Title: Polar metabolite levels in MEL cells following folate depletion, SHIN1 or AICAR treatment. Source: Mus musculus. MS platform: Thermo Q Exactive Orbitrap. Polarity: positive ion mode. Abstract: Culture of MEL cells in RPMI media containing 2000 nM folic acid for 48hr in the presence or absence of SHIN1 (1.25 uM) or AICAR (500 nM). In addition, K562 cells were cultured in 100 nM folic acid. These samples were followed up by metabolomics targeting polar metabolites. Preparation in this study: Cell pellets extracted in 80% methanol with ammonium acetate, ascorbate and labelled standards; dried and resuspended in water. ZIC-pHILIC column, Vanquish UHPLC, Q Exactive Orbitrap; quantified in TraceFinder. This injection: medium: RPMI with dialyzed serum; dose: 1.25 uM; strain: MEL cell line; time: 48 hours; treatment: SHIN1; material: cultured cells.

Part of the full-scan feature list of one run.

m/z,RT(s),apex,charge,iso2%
444.874,1074,2.6e5,-,-
475.874,1074,2.6e5,-,-
877.748,1074,2.3e5,-,-
528.888,1074,2.2e5,-,-
447.348,1074,2.2e5,-,-
655.331,1074,2.2e5,-,-
466.841,1074,6.8e5,-,-
341.885,1075,1.8e6,-,-
804.759,1075,1.6e6,-,-
694.848,1075,1.3e6,-,-
276.914,1075,1.2e6,-,-
581.838,1075,1.2e6,-,-
826.740,1075,1.1e6,-,-
128.960,1075,9.1e5,-,-
623.829,1075,8.7e5,-,-
791.794,1075,8.4e5,-,-
274.936,1075,7.9e5,-,-
718.803,1075,7.8e5,-,-
559.857,1075,7.5e5,-,-
319.903,1075,7.3e5,-,-
128.993,1075,7.0e5,-,-
425.868,1075,6.9e5,-,-
487.843,1075,6.0e5,-,-
866.759,1075,5.4e5,-,-
950.739,1075,4.3e5,-,-
937.777,1075,4.1e5,-,-
855.767,1075,4.1e5,-,-
633.850,1075,4.1e5,-,-
593.833,1075,3.6e5,1,-
637.796,1075,3.2e5,-,-
837.730,1075,3.2e5,-,-
340.860,1075,3.2e5,-,-
699.796,1075,3.0e5,-,-
340.903,1075,2.9e5,-,-
770.313,1075,2.9e5,-,-
572.851,1075,2.9e5,-,-
540.350,1075,2.3e5,-,-
84.964,1075,2.1e5,-,-
531.833,1076,3.8e5,-,-
435.855,1077,1.3e6,-,-
519.840,1077,8.8e5,-,-
128.962,1077,7.5e5,-,-
455.865,1077,7.3e5,-,-
360.878,1077,6.0e5,-,-
687.802,1077,5.9e5,-,-
274.895,1077,5.9e5,-,-
448.851,1077,5.7e5,-,-
842.803,1077,5.3e5,-,-
413.873,1077,5.2e5,-,-
371.882,1077,4.3e5,-,-
841.771,1077,3.4e5,-,-
739.313,1077,2.8e5,-,-
549.807,1077,2.5e5,-,-
593.807,1077,2.4e5,-,-
317.916,1077,2.4e5,-,-
835.757,1077,2.3e5,-,-
538.816,1077,2.2e5,-,-
590.856,1078,6.2e5,-,-
297.922,1078,4.3e5,-,-
466.888,1078,2.9e5,-,-
298.922,1078,2.5e5,-,-
358.882,1078,2.4e5,-,-
801.814,1078,2.4e5,-,-
527.887,1078,3.2e5,-,-
820.733,1080,3.4e5,-,-
830.780,1080,3.3e5,-,-
91.717,1080,2.7e5,-,-
78.956,1081,1.5e6,-,-
589.825,1081,4.6e5,-,-
777.799,1081,3.7e5,-,-
704.807,1081,3.5e5,-,-
673.806,1081,3.3e5,-,-
684.797,1081,3.2e5,-,-
516.834,1081,3.1e5,-,-
505.843,1081,3.0e5,-,-
746.799,1081,3.0e5,-,-
662.816,1081,3.0e5,-,-
757.789,1081,3.0e5,-,-
788.790,1081,2.6e5,-,-
726.791,1081,2.6e5,-,-
922.750,1081,2.6e5,-,-
682.824,1081,2.3e5,-,-
128.949,1082,1.6e6,-,-
714.767,1082,6.3e5,-,-
609.834,1082,3.4e5,-,-
622.798,1082,3.3e5,-,-
600.816,1082,3.2e5,-,-
527.825,1082,3.2e5,-,-
642.809,1082,3.0e5,-,-
693.816,1082,2.5e5,-,-
560.798,1082,2.4e5,-,-
619.794,1082,2.4e5,-,-
710.821,1082,2.2e5,-,-
502.813,1084,1.9e6,-,-
546.804,1084,9.1e5,-,-
608.777,1084,8.1e5,-,-
674.748,1084,7.1e5,-,-
652.767,1084,7.0e5,-,-
128.993,1084,6.8e5,-,-
547.834,1084,4.1e5,-,-
